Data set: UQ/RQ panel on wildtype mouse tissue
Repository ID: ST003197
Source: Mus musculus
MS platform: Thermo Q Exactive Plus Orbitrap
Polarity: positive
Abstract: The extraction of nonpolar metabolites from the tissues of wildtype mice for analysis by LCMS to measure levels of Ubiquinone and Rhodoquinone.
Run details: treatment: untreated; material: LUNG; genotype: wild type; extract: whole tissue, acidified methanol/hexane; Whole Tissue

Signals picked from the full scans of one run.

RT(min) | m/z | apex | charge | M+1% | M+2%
8.29 | 928.717 | 4.1e4 | - | - | -
8.29 | 647.461 | 3.9e4 | - | - | -
8.29 | 619.424 | 3.7e4 | - | - | -
8.29 | 799.573 | 3.3e4 | 1 | 67 | -
8.29 | 759.579 | 3.0e4 | - | - | -
8.29 | 753.489 | 3.0e4 | - | - | -
8.29 | 916.706 | 2.8e4 | - | - | -
8.29 | 890.632 | 2.5e4 | - | - | -
8.29 | 612.355 | 2.1e4 | - | - | -
8.29 | 872.751 | 2.6e4 | - | - | -
8.29 | 644.501 | 2.4e4 | - | - | -
8.30 | 856.646 | 2.6e4 | - | - | -
8.30 | 807.533 | 2.0e4 | - | - | -
8.30 | 800.571 | 2.0e4 | - | - | -
8.30 | 785.571 | 2.6e4 | - | - | -
8.31 | 736.547 | 4.9e4 | - | - | -
8.31 | 644.381 | 2.0e4 | - | - | -
8.32 | 947.736 | 2.8e4 | - | - | -
8.32 | 817.592 | 2.4e4 | - | - | -
8.32 | 622.417 | 2.2e4 | - | - | -
8.32 | 953.720 | 4.1e4 | - | - | -
8.32 | 924.746 | 4.0e4 | - | - | -
8.32 | 814.651 | 3.9e4 | - | - | -
8.32 | 923.627 | 3.3e4 | 1 | 65 | -
8.32 | 859.672 | 3.0e4 | - | - | -
8.32 | 952.685 | 2.9e4 | - | - | -
8.32 | 839.663 | 2.8e4 | - | - | -
8.32 | 872.748 | 2.4e4 | - | - | -
8.32 | 762.558 | 2.3e4 | - | - | -
8.32 | 675.498 | 2.2e4 | - | - | -
8.32 | 830.648 | 2.2e4 | - | - | -
8.32 | 853.589 | 2.0e4 | 1 | 63 | -
8.32 | 813.620 | 3.7e4 | - | - | -
8.32 | 688.517 | 2.4e4 | - | - | -
8.32 | 672.519 | 2.0e4 | - | - | -
8.32 | 906.666 | 3.3e4 | - | - | -
8.32 | 944.723 | 3.3e4 | - | - | -
8.32 | 955.730 | 2.7e4 | - | - | -
8.32 | 971.748 | 2.5e4 | 1 | 81 | -
8.32 | 959.718 | 2.5e4 | 1 | 71 | -
